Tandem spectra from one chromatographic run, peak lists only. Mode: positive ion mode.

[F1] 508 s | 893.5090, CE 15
Ion m/z & Relative intensity \\
84.080 & 618 \\
86.095 & 623 \\
120.081 & 1000 \\
129.101 & 698 \\
696.873 & 500 \\
751.223 & 448 \\
752.407 & 458 \\
755.127 & 412 \\
780.557 & 417 \\
782.952 & 519 \\
783.539 & 400 \\
793.916 & 468 \\
802.112 & 579 \\
806.717 & 486 \\
814.196 & 457 \\
841.376 & 448 \\
846.753 & 409 \\
854.979 & 742 \\
868.875 & 402 \\
875.419 & 454 \\
877.562 & 490 \\
881.431 & 597 \\
881.773 & 443 \\
882.530 & 503 \\
884.337 & 551 \\
888.472 & 428 \\
889.534 & 406 \\
890.002 & 585 \\

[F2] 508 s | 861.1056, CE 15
Ion m/z & Relative intensity \\
50.941 & 466 \\
52.978 & 343 \\
53.912 & 322 \\
61.044 & 321 \\
70.937 & 373 \\
82.865 & 412 \\
84.052 & 373 \\
84.080 & 339 \\
86.095 & 334 \\
99.099 & 364 \\
100.047 & 535 \\
139.141 & 399 \\
145.071 & 401 \\
173.873 & 311 \\
666.760 & 338 \\
734.726 & 619 \\
770.908 & 363 \\
778.543 & 387 \\
794.049 & 363 \\
794.409 & 321 \\
796.977 & 394 \\
797.129 & 450 \\
797.485 & 368 \\
814.688 & 699 \\
815.929 & 1000 \\
821.499 & 399 \\
837.965 & 406 \\
858.245 & 316 \\

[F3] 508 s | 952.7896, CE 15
Ion m/z & Relative intensity \\
86.097 & 372 \\
129.103 & 442 \\
717.419 & 351 \\
759.544 & 1000 \\
768.858 & 351 \\
817.180 & 601 \\
827.739 & 361 \\
872.118 & 477 \\
885.230 & 501 \\
885.625 & 433 \\
890.571 & 472 \\
901.499 & 564 \\
920.120 & 333 \\
925.981 & 339 \\
930.153 & 696 \\
931.793 & 787 \\
931.944 & 371 \\
934.179 & 540 \\
935.470 & 455 \\
935.797 & 331 \\
935.925 & 396 \\
938.974 & 507 \\
939.976 & 451 \\
940.705 & 345 \\
942.192 & 681 \\
944.112 & 406 \\
950.353 & 442 \\
950.826 & 407 \\

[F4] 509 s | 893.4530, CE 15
Ion m/z & Relative intensity \\
84.080 & 463 \\
86.096 & 405 \\
110.071 & 336 \\
120.080 & 699 \\
129.102 & 750 \\
136.075 & 511 \\
239.795 & 385 \\
714.586 & 628 \\
714.809 & 460 \\
717.421 & 440 \\
739.336 & 474 \\
762.115 & 434 \\
832.059 & 334 \\
833.950 & 393 \\
846.294 & 370 \\
847.848 & 1000 \\
852.285 & 313 \\
859.971 & 464 \\
861.244 & 538 \\
862.132 & 366 \\
862.676 & 453 \\
873.431 & 358 \\
877.835 & 350 \\
882.027 & 505 \\
884.920 & 718 \\
890.897 & 356 \\
891.045 & 358 \\
891.513 & 311 \\

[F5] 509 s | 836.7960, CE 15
Ion m/z & Relative intensity \\
70.066 & 452 \\
84.080 & 850 \\
86.095 & 463 \\
110.071 & 537 \\
120.080 & 481 \\
129.102 & 1000 \\
136.076 & 472 \\
661.989 & 487 \\
674.721 & 850 \\
677.979 & 758 \\
703.153 & 453 \\
703.430 & 458 \\
714.065 & 642 \\
744.294 & 494 \\
766.405 & 710 \\
771.907 & 649 \\
775.421 & 453 \\
776.401 & 676 \\
779.041 & 497 \\
779.770 & 899 \\
784.647 & 975 \\
794.060 & 487 \\
796.958 & 538 \\
806.246 & 909 \\
809.424 & 911 \\
822.309 & 587 \\
825.760 & 458 \\
828.959 & 975 \\

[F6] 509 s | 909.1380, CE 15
Ion m/z & Relative intensity \\
768.489 & 459 \\
787.727 & 337 \\
820.211 & 334 \\
829.687 & 698 \\
838.254 & 577 \\
843.440 & 351 \\
847.755 & 353 \\
855.828 & 489 \\
860.088 & 393 \\
864.376 & 740 \\
868.526 & 394 \\
871.903 & 333 \\
877.950 & 424 \\
879.566 & 316 \\
884.053 & 561 \\
890.905 & 827 \\
892.977 & 492 \\
894.151 & 419 \\
894.600 & 377 \\
895.895 & 380 \\
899.256 & 500 \\
901.922 & 551 \\
904.600 & 450 \\
905.126 & 331 \\
905.714 & 1000 \\
906.629 & 420 \\
906.843 & 393 \\
907.063 & 336 \\

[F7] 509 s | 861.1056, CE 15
Ion m/z & Relative intensity \\
70.066 & 333 \\
84.081 & 465 \\
86.095 & 329 \\
120.081 & 352 \\
129.101 & 684 \\
136.074 & 519 \\
375.768 & 611 \\
688.439 & 848 \\
689.248 & 337 \\
702.583 & 357 \\
753.260 & 537 \\
760.379 & 354 \\
767.485 & 329 \\
773.100 & 340 \\
780.522 & 409 \\
785.864 & 431 \\
797.797 & 515 \\
802.282 & 350 \\
813.650 & 375 \\
819.434 & 538 \\
832.463 & 442 \\
833.789 & 1000 \\
835.701 & 473 \\
838.991 & 389 \\
841.027 & 493 \\
854.235 & 358 \\
856.903 & 705 \\
859.600 & 507 \\

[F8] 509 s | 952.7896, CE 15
Ion m/z & Relative intensity \\
120.080 & 510 \\
129.102 & 349 \\
182.891 & 986 \\
702.475 & 426 \\
764.339 & 347 \\
789.048 & 405 \\
799.594 & 477 \\
802.389 & 415 \\
822.452 & 355 \\
849.215 & 449 \\
877.816 & 535 \\
880.472 & 568 \\
881.872 & 402 \\
886.185 & 1000 \\
896.675 & 401 \\
899.426 & 694 \\
919.550 & 528 \\
924.651 & 464 \\
927.311 & 424 \\
928.686 & 465 \\
930.762 & 422 \\
931.849 & 385 \\
931.994 & 417 \\
939.109 & 556 \\
941.294 & 438 \\
947.486 & 650 \\
949.500 & 416 \\
951.092 & 353 \\

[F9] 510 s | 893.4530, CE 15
Ion m/z & Relative intensity \\
86.097 & 686 \\
120.081 & 738 \\
129.102 & 525 \\
136.076 & 572 \\
708.995 & 331 \\
734.347 & 376 \\
758.424 & 324 \\
770.393 & 314 \\
779.838 & 370 \\
781.664 & 513 \\
785.647 & 900 \\
792.210 & 340 \\
808.062 & 917 \\
815.865 & 497 \\
824.989 & 320 \\
828.615 & 386 \\
845.115 & 324 \\
860.977 & 323 \\
864.821 & 392 \\
869.826 & 729 \\
882.897 & 324 \\
884.006 & 343 \\
885.464 & 421 \\
886.875 & 350 \\
887.391 & 1000 \\
890.228 & 571 \\
891.765 & 984 \\
891.909 & 317 \\

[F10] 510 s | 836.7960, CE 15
Ion m/z & Relative intensity \\
70.066 & 510 \\
84.081 & 560 \\
86.096 & 573 \\
120.081 & 948 \\
129.102 & 1000 \\
136.077 & 717 \\
727.557 & 523 \\
743.580 & 908 \\
767.364 & 759 \\
771.074 & 482 \\
773.196 & 595 \\
773.618 & 550 \\
780.090 & 480 \\
780.998 & 480 \\
781.680 & 583 \\
791.741 & 542 \\
811.273 & 480 \\
816.783 & 558 \\
827.401 & 643 \\
827.795 & 484 \\
828.440 & 667 \\
829.350 & 733 \\
830.233 & 632 \\
830.823 & 509 \\
832.402 & 708 \\
834.750 & 575 \\
834.940 & 684 \\
835.007 & 552 \\

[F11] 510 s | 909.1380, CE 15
Ion m/z & Relative intensity \\
120.081 & 1000 \\
129.102 & 578 \\
701.647 & 851 \\
753.416 & 533 \\
772.699 & 619 \\
794.606 & 577 \\
796.717 & 725 \\
799.916 & 681 \\
802.313 & 639 \\
816.154 & 712 \\
818.931 & 571 \\
830.120 & 494 \\
834.267 & 620 \\
836.678 & 696 \\
844.290 & 950 \\
846.044 & 904 \\
848.795 & 536 \\
849.668 & 896 \\
882.008 & 513 \\
883.992 & 981 \\
885.027 & 506 \\
885.256 & 753 \\
893.380 & 604 \\
893.907 & 509 \\
898.156 & 923 \\
899.168 & 657 \\
900.151 & 548 \\
907.169 & 487 \\

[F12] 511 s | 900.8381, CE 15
Ion m/z & Relative intensity \\
55.927 & 838 \\
67.031 & 719 \\
71.082 & 698 \\
73.095 & 833 \\
76.002 & 548 \\
77.059 & 576 \\
93.130 & 860 \\
106.863 & 558 \\
108.890 & 561 \\
129.102 & 674 \\
136.075 & 604 \\
137.124 & 863 \\
144.052 & 745 \\
183.852 & 551 \\
749.785 & 854 \\
780.802 & 1000 \\
802.023 & 798 \\
803.347 & 797 \\
826.114 & 808 \\
837.488 & 639 \\
872.504 & 781 \\
874.405 & 805 \\
880.723 & 502 \\
882.131 & 615 \\
888.729 & 561 \\
890.216 & 499 \\
893.474 & 568 \\
896.459 & 543 \\

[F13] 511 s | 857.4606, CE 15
Ion m/z & Relative intensity \\
70.065 & 249 \\
120.080 & 538 \\
129.101 & 501 \\
136.077 & 308 \\
687.061 & 235 \\
708.530 & 982 \\
711.191 & 626 \\
735.032 & 349 \\
744.217 & 340 \\
762.282 & 279 \\
769.107 & 391 \\
771.506 & 235 \\
774.718 & 406 \\
775.758 & 405 \\
784.316 & 303 \\
802.316 & 752 \\
803.521 & 1000 \\
804.948 & 469 \\
806.109 & 330 \\
809.855 & 520 \\
810.389 & 728 \\
820.773 & 540 \\
823.848 & 322 \\
826.663 & 253 \\
832.673 & 255 \\
836.671 & 517 \\
844.841 & 495 \\
852.414 & 248 \\

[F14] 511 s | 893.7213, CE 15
Ion m/z & Relative intensity \\
120.080 & 420 \\
129.102 & 490 \\
136.077 & 511 \\
289.325 & 349 \\
764.537 & 525 \\
773.978 & 328 \\
783.941 & 514 \\
788.662 & 344 \\
790.152 & 815 \\
813.230 & 386 \\
824.488 & 351 \\
824.999 & 332 \\
849.751 & 509 \\
864.210 & 365 \\
866.034 & 314 \\
866.596 & 335 \\
869.338 & 312 \\
870.505 & 766 \\
875.956 & 326 \\
879.259 & 440 \\
882.917 & 372 \\
883.472 & 1000 \\
885.450 & 319 \\
888.795 & 455 \\
890.272 & 394 \\
891.363 & 375 \\
891.419 & 406 \\
891.852 & 316 \\

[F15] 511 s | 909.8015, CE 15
Ion m/z & Relative intensity \\
742.901 & 361 \\
747.584 & 458 \\
762.446 & 589 \\
770.436 & 528 \\
771.509 & 340 \\
792.146 & 960 \\
801.249 & 497 \\
823.508 & 627 \\
824.177 & 476 \\
837.011 & 515 \\
839.150 & 327 \\
840.765 & 1000 \\
842.476 & 407 \\
842.572 & 346 \\
852.250 & 326 \\
855.282 & 328 \\
863.998 & 345 \\
864.651 & 348 \\
865.208 & 348 \\
866.511 & 626 \\
882.742 & 420 \\
885.166 & 394 \\
887.419 & 369 \\
898.020 & 608 \\
899.704 & 451 \\
900.309 & 378 \\
901.070 & 453 \\
907.875 & 546 \\

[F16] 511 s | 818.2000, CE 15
Ion m/z & Relative intensity \\
70.066 & 391 \\
84.044 & 597 \\
84.080 & 499 \\
86.096 & 485 \\
120.081 & 480 \\
129.102 & 913 \\
136.076 & 673 \\
159.092 & 356 \\
224.075 & 648 \\
546.457 & 382 \\
602.520 & 461 \\
621.353 & 358 \\
690.914 & 370 \\
717.728 & 360 \\
725.475 & 409 \\
725.610 & 423 \\
770.860 & 918 \\
786.693 & 620 \\
787.561 & 606 \\
788.749 & 626 \\
789.818 & 1000 \\
793.959 & 917 \\
807.892 & 511 \\
808.711 & 443 \\
810.820 & 406 \\
812.299 & 384 \\
814.789 & 439 \\
815.879 & 662 \\

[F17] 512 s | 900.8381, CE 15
Ion m/z & Relative intensity \\
70.065 & 306 \\
84.082 & 405 \\
120.079 & 314 \\
129.102 & 450 \\
136.075 & 396 \\
737.161 & 302 \\
761.081 & 405 \\
783.961 & 893 \\
784.855 & 382 \\
805.314 & 345 \\
809.886 & 369 \\
812.214 & 364 \\
820.839 & 561 \\
827.810 & 446 \\
834.830 & 366 \\
836.992 & 537 \\
841.800 & 474 \\
846.146 & 477 \\
872.718 & 418 \\
874.340 & 527 \\
875.307 & 422 \\
881.596 & 363 \\
882.295 & 574 \\
883.674 & 512 \\
890.844 & 362 \\
891.576 & 371 \\
893.773 & 1000 \\
895.329 & 551 \\

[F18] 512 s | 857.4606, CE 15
Ion m/z & Relative intensity \\
84.081 & 632 \\
86.097 & 733 \\
120.081 & 707 \\
129.101 & 561 \\
136.076 & 479 \\
700.971 & 455 \\
722.132 & 604 \\
723.419 & 431 \\
745.357 & 646 \\
745.536 & 565 \\
745.733 & 521 \\
746.655 & 602 \\
779.482 & 401 \\
781.240 & 486 \\
781.363 & 766 \\
791.306 & 458 \\
791.752 & 405 \\
798.798 & 405 \\
804.393 & 1000 \\
809.414 & 661 \\
814.593 & 563 \\
818.760 & 707 \\
834.515 & 516 \\
841.507 & 418 \\
851.363 & 431 \\
853.945 & 926 \\
855.453 & 392 \\
855.704 & 661 \\

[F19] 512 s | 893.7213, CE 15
Ion m/z & Relative intensity \\
84.081 & 827 \\
86.097 & 626 \\
129.102 & 713 \\
136.075 & 622 \\
300.774 & 494 \\
748.974 & 801 \\
754.442 & 394 \\
759.126 & 1000 \\
770.245 & 526 \\
782.342 & 859 \\
797.790 & 492 \\
820.194 & 398 \\
826.799 & 397 \\
851.930 & 420 \\
854.226 & 457 \\
854.895 & 599 \\
855.922 & 445 \\
864.188 & 517 \\
871.256 & 461 \\
874.446 & 437 \\
878.654 & 563 \\
881.606 & 558 \\
882.885 & 717 \\
883.014 & 764 \\
888.713 & 438 \\
890.026 & 671 \\
890.789 & 671 \\
891.061 & 421 \\

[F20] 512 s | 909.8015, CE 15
Ion m/z & Relative intensity \\
86.097 & 331 \\
129.101 & 347 \\
689.685 & 347 \\
757.948 & 343 \\
785.679 & 606 \\
792.981 & 308 \\
810.891 & 365 \\
816.196 & 400 \\
825.780 & 301 \\
830.866 & 780 \\
832.095 & 545 \\
850.852 & 463 \\
852.455 & 407 \\
859.125 & 417 \\
863.542 & 407 \\
865.649 & 553 \\
866.081 & 428 \\
870.447 & 448 \\
870.766 & 320 \\
880.251 & 423 \\
880.457 & 398 \\
881.206 & 646 \\
885.954 & 315 \\
887.333 & 1000 \\
893.313 & 415 \\
893.577 & 367 \\
905.437 & 554 \\
907.734 & 361 \\

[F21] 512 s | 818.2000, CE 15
Ion m/z & Relative intensity \\
84.080 & 896 \\
86.097 & 969 \\
120.080 & 718 \\
129.102 & 457 \\
136.075 & 608 \\
663.678 & 478 \\
694.847 & 414 \\
707.632 & 565 \\
711.456 & 461 \\
719.125 & 810 \\
735.372 & 433 \\
746.981 & 568 \\
747.342 & 659 \\
748.257 & 435 \\
763.180 & 526 \\
768.743 & 920 \\
782.496 & 1000 \\
785.143 & 529 \\
786.116 & 531 \\
789.933 & 463 \\
791.488 & 390 \\
796.402 & 392 \\
796.581 & 671 \\
803.527 & 618 \\
811.401 & 592 \\
811.745 & 380 \\
814.259 & 508 \\
815.408 & 643 \\

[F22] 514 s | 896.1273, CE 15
Ion m/z & Relative intensity \\
52.962 & 722 \\
57.006 & 636 \\
67.075 & 455 \\
83.069 & 443 \\
90.012 & 431 \\
98.081 & 547 \\
139.087 & 627 \\
237.919 & 576 \\
659.721 & 430 \\
722.761 & 474 \\
769.282 & 479 \\
775.519 & 557 \\
788.319 & 640 \\
802.828 & 1000 \\
825.764 & 501 \\
829.755 & 707 \\
833.496 & 648 \\
866.767 & 495 \\
867.228 & 461 \\
870.440 & 490 \\
872.861 & 852 \\
874.624 & 623 \\
875.402 & 691 \\
876.659 & 442 \\
879.221 & 881 \\
885.327 & 612 \\
893.100 & 786 \\
893.542 & 656 \\

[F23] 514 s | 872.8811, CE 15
Ion m/z & Relative intensity \\
86.096 & 346 \\
129.102 & 254 \\
136.074 & 296 \\
186.083 & 296 \\
670.433 & 290 \\
683.820 & 254 \\
692.869 & 365 \\
721.313 & 262 \\
731.085 & 407 \\
732.810 & 395 \\
752.243 & 465 \\
755.402 & 348 \\
794.676 & 264 \\
795.095 & 562 \\
800.683 & 345 \\
804.596 & 356 \\
805.161 & 409 \\
818.708 & 414 \\
825.083 & 1000 \\
826.592 & 437 \\
836.695 & 346 \\
845.722 & 270 \\
848.502 & 488 \\
848.670 & 283 \\
858.579 & 459 \\
862.598 & 289 \\
869.798 & 339 \\
870.332 & 409 \\

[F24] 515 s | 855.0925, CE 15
Ion m/z & Relative intensity \\
84.081 & 759 \\
110.072 & 624 \\
120.080 & 976 \\
129.100 & 692 \\
136.076 & 774 \\
350.076 & 623 \\
681.012 & 581 \\
756.529 & 548 \\
768.380 & 575 \\
773.422 & 950 \\
778.062 & 717 \\
793.134 & 563 \\
803.425 & 533 \\
806.724 & 578 \\
812.848 & 635 \\
816.836 & 705 \\
823.249 & 595 \\
828.105 & 796 \\
830.742 & 610 \\
831.948 & 536 \\
834.647 & 625 \\
835.981 & 662 \\
837.903 & 791 \\
839.002 & 910 \\
842.990 & 793 \\
844.088 & 625 \\
847.095 & 705 \\
850.392 & 1000 \\

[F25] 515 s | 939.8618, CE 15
Ion m/z & Relative intensity \\
86.096 & 533 \\
120.081 & 375 \\
129.101 & 543 \\
713.472 & 562 \\
718.126 & 383 \\
727.188 & 447 \\
780.600 & 505 \\
801.554 & 587 \\
802.572 & 410 \\
822.123 & 435 \\
824.660 & 377 \\
828.576 & 601 \\
828.647 & 402 \\
829.148 & 641 \\
861.139 & 528 \\
873.112 & 479 \\
873.534 & 706 \\
892.183 & 398 \\
912.600 & 863 \\
913.626 & 634 \\
914.526 & 670 \\
917.086 & 473 \\
917.196 & 530 \\
924.196 & 1000 \\
929.839 & 630 \\
936.070 & 369 \\
937.409 & 418 \\
938.245 & 734 \\

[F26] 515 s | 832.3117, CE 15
Ion m/z & Relative intensity \\
70.064 & 502 \\
86.096 & 603 \\
120.081 & 457 \\
129.103 & 536 \\
136.075 & 404 \\
155.081 & 356 \\
688.242 & 587 \\
712.555 & 567 \\
731.307 & 399 \\
733.665 & 347 \\
734.521 & 452 \\
750.633 & 420 \\
752.750 & 341 \\
769.502 & 571 \\
769.717 & 535 \\
769.949 & 445 \\
770.847 & 364 \\
773.897 & 496 \\
774.286 & 451 \\
778.079 & 395 \\
779.493 & 390 \\
780.176 & 710 \\
780.709 & 458 \\
800.763 & 847 \\
811.249 & 607 \\
820.322 & 344 \\
826.714 & 408 \\
827.027 & 1000 \\

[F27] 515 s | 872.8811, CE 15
Ion m/z & Relative intensity \\
120.081 & 685 \\
129.102 & 513 \\
136.076 & 392 \\
159.092 & 423 \\
632.118 & 401 \\
687.105 & 784 \\
689.472 & 418 \\
735.426 & 391 \\
771.216 & 458 \\
778.091 & 653 \\
792.895 & 469 \\
797.920 & 485 \\
798.592 & 499 \\
811.897 & 1000 \\
812.326 & 719 \\
823.776 & 532 \\
832.982 & 519 \\
840.404 & 497 \\
845.755 & 480 \\
847.178 & 372 \\
853.075 & 402 \\
853.861 & 398 \\
856.197 & 449 \\
863.588 & 468 \\
865.266 & 391 \\
868.191 & 417 \\
870.557 & 601 \\
870.636 & 492 \\

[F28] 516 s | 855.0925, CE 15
Ion m/z & Relative intensity \\
84.081 & 468 \\
120.081 & 637 \\
129.103 & 724 \\
136.076 & 947 \\
630.355 & 505 \\
652.049 & 421 \\
658.988 & 491 \\
719.397 & 1000 \\
727.569 & 481 \\
742.610 & 483 \\
746.312 & 869 \\
750.126 & 562 \\
760.524 & 497 \\
792.258 & 468 \\
804.513 & 515 \\
807.413 & 826 \\
811.426 & 423 \\
817.412 & 515 \\
831.430 & 708 \\
834.055 & 674 \\
834.120 & 837 \\
835.251 & 495 \\
843.440 & 372 \\
845.881 & 585 \\
846.195 & 462 \\
846.275 & 541 \\
849.438 & 770 \\
853.272 & 461 \\

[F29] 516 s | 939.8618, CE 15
Ion m/z & Relative intensity \\
86.096 & 500 \\
274.292 & 394 \\
748.630 & 607 \\
772.675 & 424 \\
776.051 & 415 \\
793.140 & 593 \\
798.732 & 483 \\
809.022 & 388 \\
812.426 & 465 \\
814.780 & 774 \\
840.982 & 385 \\
862.508 & 396 \\
866.148 & 389 \\
875.590 & 486 \\
886.335 & 462 \\
889.023 & 487 \\
895.796 & 495 \\
896.496 & 1000 \\
901.148 & 361 \\
901.521 & 417 \\
904.965 & 407 \\
909.857 & 393 \\
910.291 & 433 \\
910.664 & 925 \\
916.924 & 361 \\
920.448 & 524 \\
921.205 & 513 \\
922.694 & 488 \\

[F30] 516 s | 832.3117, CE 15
Ion m/z & Relative intensity \\
72.081 & 426 \\
84.081 & 379 \\
86.097 & 418 \\
120.080 & 463 \\
129.103 & 541 \\
136.077 & 472 \\
159.092 & 350 \\
634.483 & 349 \\
697.254 & 331 \\
728.448 & 509 \\
741.258 & 1000 \\
741.388 & 370 \\
744.170 & 449 \\
758.510 & 349 \\
760.615 & 431 \\
767.699 & 626 \\
769.099 & 414 \\
769.887 & 550 \\
780.360 & 508 \\
783.086 & 408 \\
787.532 & 604 \\
790.357 & 350 \\
797.356 & 354 \\
805.504 & 392 \\
809.041 & 493 \\
818.515 & 466 \\
823.824 & 738 \\
827.233 & 333 \\

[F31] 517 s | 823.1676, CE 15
Ion m/z & Relative intensity \\
53.934 & 444 \\
54.074 & 485 \\
58.043 & 524 \\
59.079 & 521 \\
62.986 & 491 \\
70.966 & 697 \\
72.101 & 690 \\
81.095 & 729 \\
84.082 & 454 \\
88.930 & 508 \\
120.080 & 447 \\
136.075 & 456 \\
407.243 & 646 \\
628.485 & 497 \\
716.081 & 815 \\
718.712 & 461 \\
749.312 & 826 \\
756.233 & 808 \\
781.817 & 843 \\
786.770 & 624 \\
788.314 & 462 \\
791.514 & 576 \\
794.319 & 886 \\
797.742 & 571 \\
797.896 & 499 \\
798.216 & 478 \\
809.725 & 1000 \\
816.086 & 973 \\

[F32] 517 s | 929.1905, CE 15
Ion m/z & Relative intensity \\
123.862 & 515 \\
129.102 & 376 \\
136.075 & 377 \\
239.085 & 955 \\
714.195 & 277 \\
739.224 & 374 \\
778.500 & 420 \\
785.049 & 327 \\
812.672 & 262 \\
828.031 & 257 \\
828.279 & 282 \\
832.071 & 468 \\
864.769 & 303 \\
875.025 & 303 \\
875.403 & 296 \\
883.818 & 314 \\
884.250 & 282 \\
887.222 & 333 \\
890.054 & 625 \\
891.264 & 305 \\
895.397 & 694 \\
895.456 & 457 \\
897.701 & 421 \\
909.803 & 339 \\
910.882 & 263 \\
922.619 & 1000 \\
926.574 & 259 \\
926.693 & 292 \\

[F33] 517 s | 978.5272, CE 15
Ion m/z & Relative intensity \\
699.984 & 344 \\
744.951 & 440 \\
784.494 & 572 \\
814.379 & 449 \\
815.956 & 381 \\
818.022 & 440 \\
818.313 & 411 \\
823.004 & 361 \\
850.491 & 460 \\
859.171 & 356 \\
888.794 & 626 \\
898.428 & 1000 \\
905.963 & 596 \\
916.737 & 784 \\
925.456 & 398 \\
934.042 & 908 \\
934.862 & 511 \\
935.788 & 472 \\
953.895 & 399 \\
954.070 & 646 \\
958.622 & 361 \\
961.075 & 513 \\
967.107 & 461 \\
970.363 & 706 \\
970.874 & 498 \\
975.067 & 386 \\
976.676 & 351 \\
976.718 & 370 \\

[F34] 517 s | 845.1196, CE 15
Ion m/z & Relative intensity \\
70.065 & 714 \\
84.081 & 743 \\
120.079 & 724 \\
129.102 & 532 \\
136.075 & 615 \\
645.000 & 543 \\
661.015 & 517 \\
686.366 & 450 \\
686.894 & 531 \\
710.195 & 480 \\
721.392 & 533 \\
748.475 & 469 \\
752.396 & 503 \\
760.424 & 941 \\
774.411 & 497 \\
780.077 & 722 \\
783.001 & 459 \\
787.353 & 448 \\
787.533 & 796 \\
788.247 & 531 \\
793.037 & 480 \\
794.339 & 568 \\
801.038 & 1000 \\
801.338 & 650 \\
818.694 & 465 \\
827.132 & 730 \\
830.265 & 509 \\
840.060 & 566 \\

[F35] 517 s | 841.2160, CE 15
Ion m/z & Relative intensity \\
84.044 & 383 \\
84.081 & 395 \\
86.096 & 640 \\
120.080 & 487 \\
129.102 & 599 \\
136.076 & 430 \\
187.144 & 322 \\
687.264 & 386 \\
700.958 & 342 \\
702.423 & 480 \\
704.668 & 550 \\
725.376 & 812 \\
755.541 & 351 \\
764.728 & 510 \\
767.677 & 363 \\
791.539 & 570 \\
800.139 & 320 \\
806.259 & 615 \\
814.620 & 468 \\
823.439 & 639 \\
823.570 & 522 \\
824.483 & 353 \\
828.930 & 1000 \\
830.673 & 342 \\
832.551 & 375 \\
834.552 & 684 \\
837.438 & 423 \\
839.439 & 574 \\

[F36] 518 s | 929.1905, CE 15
Ion m/z & Relative intensity \\
120.081 & 488 \\
741.756 & 570 \\
755.431 & 293 \\
759.331 & 298 \\
780.284 & 434 \\
831.374 & 341 \\
835.658 & 291 \\
837.163 & 1000 \\
848.904 & 626 \\
850.781 & 294 \\
860.345 & 390 \\
860.542 & 336 \\
860.739 & 621 \\
878.390 & 501 \\
880.422 & 442 \\
882.832 & 359 \\
884.047 & 301 \\
889.800 & 522 \\
898.035 & 444 \\
899.764 & 449 \\
901.477 & 306 \\
904.371 & 375 \\
908.299 & 382 \\
917.395 & 328 \\
918.924 & 301 \\
919.472 & 407 \\
921.781 & 362 \\
922.367 & 454 \\

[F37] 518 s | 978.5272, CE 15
Ion m/z & Relative intensity \\
714.292 & 346 \\
742.638 & 417 \\
757.398 & 332 \\
853.462 & 359 \\
868.256 & 346 \\
874.870 & 572 \\
886.651 & 487 \\
889.566 & 1000 \\
895.073 & 496 \\
910.859 & 317 \\
914.688 & 390 \\
915.793 & 399 \\
917.439 & 731 \\
918.666 & 317 \\
921.834 & 352 \\
934.892 & 402 \\
938.098 & 324 \\
939.852 & 411 \\
941.105 & 433 \\
944.891 & 768 \\
949.768 & 773 \\
962.158 & 416 \\
963.569 & 478 \\
967.653 & 804 \\
967.987 & 455 \\
970.568 & 560 \\
972.693 & 411 \\
975.816 & 649 \\

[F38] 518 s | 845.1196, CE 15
Ion m/z & Relative intensity \\
120.081 & 563 \\
129.102 & 335 \\
136.075 & 728 \\
714.418 & 500 \\
727.758 & 650 \\
754.441 & 382 \\
758.596 & 449 \\
759.463 & 503 \\
770.928 & 338 \\
779.397 & 381 \\
806.010 & 336 \\
806.468 & 488 \\
806.537 & 666 \\
811.610 & 352 \\
812.036 & 416 \\
815.507 & 1000 \\
816.566 & 485 \\
818.008 & 367 \\
821.576 & 402 \\
829.430 & 428 \\
830.652 & 570 \\
832.255 & 688 \\
833.664 & 332 \\
835.011 & 423 \\
840.038 & 530 \\
842.168 & 431 \\
843.251 & 347 \\
843.612 & 405 \\

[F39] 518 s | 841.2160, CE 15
Ion m/z & Relative intensity \\
70.065 & 577 \\
84.080 & 596 \\
86.097 & 780 \\
120.081 & 1000 \\
129.102 & 744 \\
136.075 & 698 \\
717.417 & 460 \\
717.912 & 432 \\
726.518 & 420 \\
739.689 & 679 \\
740.392 & 444 \\
770.265 & 420 \\
773.048 & 647 \\
775.764 & 426 \\
802.554 & 579 \\
805.423 & 441 \\
813.350 & 490 \\
817.511 & 570 \\
819.903 & 737 \\
820.079 & 459 \\
820.495 & 426 \\
820.766 & 420 \\
823.955 & 686 \\
825.549 & 681 \\
828.595 & 612 \\
831.296 & 645 \\
834.636 & 684 \\
834.985 & 672 \\

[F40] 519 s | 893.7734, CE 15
Ion m/z & Relative intensity \\
51.001 & 427 \\
51.077 & 481 \\
53.051 & 407 \\
56.941 & 414 \\
77.937 & 556 \\
117.111 & 551 \\
125.923 & 521 \\
129.102 & 603 \\
141.042 & 618 \\
743.789 & 385 \\
770.440 & 646 \\
783.136 & 668 \\
790.082 & 540 \\
794.776 & 481 \\
797.402 & 564 \\
827.899 & 1000 \\
831.696 & 646 \\
832.563 & 449 \\
836.925 & 523 \\
841.978 & 427 \\
842.027 & 500 \\
854.053 & 398 \\
858.702 & 492 \\
865.692 & 535 \\
866.311 & 454 \\
877.859 & 524 \\
879.745 & 375 \\
887.468 & 454 \\

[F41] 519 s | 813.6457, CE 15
Ion m/z & Relative intensity \\
86.096 & 371 \\
120.079 & 586 \\
129.103 & 349 \\
136.076 & 902 \\
186.085 & 335 \\
676.671 & 349 \\
691.374 & 380 \\
700.362 & 438 \\
704.384 & 373 \\
718.705 & 346 \\
738.641 & 560 \\
747.243 & 394 \\
747.728 & 389 \\
749.379 & 358 \\
758.498 & 617 \\
770.079 & 646 \\
771.682 & 339 \\
774.050 & 681 \\
777.848 & 349 \\
779.696 & 458 \\
783.314 & 633 \\
786.951 & 348 \\
790.500 & 1000 \\
797.575 & 652 \\
799.849 & 373 \\
804.652 & 344 \\
805.275 & 374 \\
809.879 & 463 \\

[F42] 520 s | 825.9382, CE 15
Ion m/z & Relative intensity \\
84.044 & 323 \\
84.080 & 861 \\
91.054 & 330 \\
110.072 & 468 \\
120.080 & 1000 \\
129.102 & 622 \\
130.104 & 365 \\
136.076 & 488 \\
673.480 & 506 \\
731.995 & 385 \\
736.818 & 369 \\
748.415 & 357 \\
760.216 & 437 \\
776.230 & 341 \\
778.885 & 361 \\
779.770 & 471 \\
782.112 & 641 \\
787.875 & 384 \\
799.469 & 462 \\
799.695 & 350 \\
803.282 & 337 \\
806.047 & 407 \\
812.918 & 584 \\
813.361 & 337 \\
817.325 & 813 \\
818.351 & 361 \\
821.710 & 604 \\
824.285 & 401 \\

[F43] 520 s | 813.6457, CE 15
Ion m/z & Relative intensity \\
70.066 & 812 \\
84.045 & 469 \\
86.097 & 403 \\
110.072 & 616 \\
120.081 & 608 \\
136.075 & 702 \\
639.714 & 571 \\
701.919 & 379 \\
704.863 & 373 \\
707.401 & 561 \\
722.005 & 489 \\
736.151 & 438 \\
748.565 & 470 \\
754.932 & 597 \\
755.405 & 472 \\
757.297 & 625 \\
768.445 & 636 \\
776.116 & 422 \\
777.612 & 396 \\
778.930 & 744 \\
779.397 & 442 \\
784.738 & 448 \\
790.211 & 862 \\
797.165 & 375 \\
802.809 & 444 \\
808.240 & 541 \\
811.399 & 392 \\
811.672 & 1000 \\

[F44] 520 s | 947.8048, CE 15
Ion m/z & Relative intensity \\
752.428 & 365 \\
796.976 & 420 \\
798.760 & 306 \\
815.671 & 1000 \\
835.321 & 412 \\
851.239 & 428 \\
853.006 & 289 \\
861.468 & 452 \\
866.173 & 447 \\
868.268 & 398 \\
874.954 & 334 \\
880.672 & 381 \\
883.365 & 362 \\
887.907 & 458 \\
893.733 & 616 \\
897.773 & 291 \\
911.840 & 479 \\
919.903 & 337 \\
923.621 & 338 \\
924.680 & 355 \\
927.642 & 635 \\
928.201 & 292 \\
929.097 & 331 \\
929.894 & 291 \\
931.289 & 567 \\
932.479 & 313 \\
937.657 & 323 \\
937.885 & 739 \\

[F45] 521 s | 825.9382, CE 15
Ion m/z & Relative intensity \\
86.098 & 367 \\
120.081 & 490 \\
129.103 & 769 \\
136.074 & 330 \\
627.829 & 305 \\
673.356 & 413 \\
678.054 & 499 \\
720.568 & 927 \\
721.454 & 288 \\
725.285 & 482 \\
728.382 & 326 \\
736.095 & 317 \\
741.748 & 309 \\
765.073 & 353 \\
769.022 & 518 \\
772.519 & 440 \\
776.422 & 591 \\
777.031 & 472 \\
777.226 & 341 \\
791.291 & 367 \\
794.745 & 311 \\
798.365 & 463 \\
802.864 & 389 \\
811.679 & 343 \\
818.216 & 303 \\
818.270 & 1000 \\
822.056 & 467 \\
824.152 & 548 \\

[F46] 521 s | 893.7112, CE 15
Ion m/z & Relative intensity \\
52.019 & 656 \\
61.059 & 812 \\
76.110 & 539 \\
120.081 & 550 \\
128.957 & 521 \\
129.102 & 567 \\
135.858 & 654 \\
140.010 & 840 \\
141.949 & 588 \\
397.335 & 517 \\
680.927 & 631 \\
740.677 & 607 \\
767.774 & 650 \\
789.274 & 818 \\
796.442 & 604 \\
797.534 & 787 \\
798.151 & 549 \\
801.618 & 1000 \\
842.794 & 813 \\
855.548 & 866 \\
863.979 & 761 \\
864.140 & 778 \\
865.718 & 866 \\
866.809 & 724 \\
869.989 & 522 \\
873.224 & 973 \\
877.162 & 624 \\
888.169 & 562 \\

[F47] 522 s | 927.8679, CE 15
Ion m/z & Relative intensity \\
120.081 & 542 \\
254.158 & 458 \\
670.594 & 371 \\
745.726 & 360 \\
765.154 & 1000 \\
768.144 & 341 \\
784.237 & 754 \\
797.198 & 344 \\
801.146 & 336 \\
804.322 & 440 \\
809.348 & 386 \\
823.637 & 424 \\
828.549 & 378 \\
849.196 & 575 \\
854.263 & 354 \\
854.509 & 370 \\
863.939 & 477 \\
876.345 & 373 \\
877.716 & 382 \\
885.724 & 341 \\
888.298 & 895 \\
892.805 & 431 \\
913.447 & 421 \\
914.656 & 404 \\
919.017 & 703 \\
922.652 & 383 \\
924.736 & 339 \\
926.178 & 528 \\

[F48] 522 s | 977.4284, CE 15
Ion m/z & Relative intensity \\
777.080 & 448 \\
809.771 & 372 \\
849.368 & 544 \\
870.647 & 474 \\
873.538 & 546 \\
879.222 & 440 \\
885.833 & 376 \\
897.236 & 492 \\
901.792 & 423 \\
907.136 & 550 \\
907.990 & 842 \\
911.024 & 372 \\
913.732 & 451 \\
915.255 & 397 \\
923.059 & 626 \\
929.135 & 498 \\
937.034 & 590 \\
940.864 & 452 \\
941.012 & 607 \\
943.771 & 607 \\
944.783 & 410 \\
946.628 & 1000 \\
946.745 & 468 \\
954.362 & 422 \\
960.495 & 427 \\
962.935 & 375 \\
967.209 & 548 \\
969.015 & 427 \\

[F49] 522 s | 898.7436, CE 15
Ion m/z & Relative intensity \\
136.076 & 500 \\
664.876 & 345 \\
791.150 & 610 \\
811.424 & 354 \\
813.369 & 367 \\
820.152 & 436 \\
832.954 & 411 \\
833.013 & 331 \\
836.030 & 415 \\
842.839 & 1000 \\
844.674 & 440 \\
846.779 & 401 \\
847.864 & 560 \\
849.708 & 347 \\
856.631 & 392 \\
874.454 & 358 \\
874.630 & 362 \\
875.986 & 505 \\
878.228 & 310 \\
878.269 & 365 \\
879.185 & 326 \\
882.973 & 377 \\
885.740 & 423 \\
887.675 & 563 \\
892.591 & 543 \\
895.757 & 381 \\
896.472 & 345 \\
897.184 & 320 \\

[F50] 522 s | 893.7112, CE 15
Ion m/z & Relative intensity \\
86.096 & 796 \\
120.080 & 646 \\
129.102 & 779 \\
136.075 & 655 \\
665.292 & 536 \\
717.932 & 582 \\
728.973 & 575 \\
752.205 & 541 \\
785.399 & 634 \\
814.458 & 594 \\
824.492 & 531 \\
836.531 & 555 \\
849.336 & 1000 \\
856.184 & 541 \\
856.197 & 673 \\
870.531 & 799 \\
872.595 & 638 \\
877.917 & 614 \\
878.125 & 519 \\
880.944 & 684 \\
886.213 & 570 \\
886.737 & 511 \\
888.432 & 718 \\
888.967 & 567 \\
889.739 & 946 \\
890.077 & 513 \\
890.506 & 950 \\
893.713 & 718 \\

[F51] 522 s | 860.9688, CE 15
Ion m/z & Relative intensity \\
84.080 & 501 \\
86.097 & 916 \\
120.081 & 718 \\
129.103 & 567 \\
136.076 & 576 \\
694.291 & 497 \\
701.301 & 479 \\
746.887 & 784 \\
751.697 & 514 \\
761.951 & 620 \\
765.492 & 875 \\
785.454 & 550 \\
786.395 & 787 \\
788.638 & 925 \\
800.676 & 503 \\
805.135 & 556 \\
811.467 & 982 \\
819.534 & 451 \\
826.931 & 453 \\
837.180 & 664 \\
838.353 & 554 \\
839.302 & 983 \\
840.553 & 1000 \\
845.789 & 455 \\
849.554 & 607 \\
853.439 & 648 \\
854.816 & 701 \\
859.443 & 462 \\

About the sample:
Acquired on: Waters SYNAPT G2-S
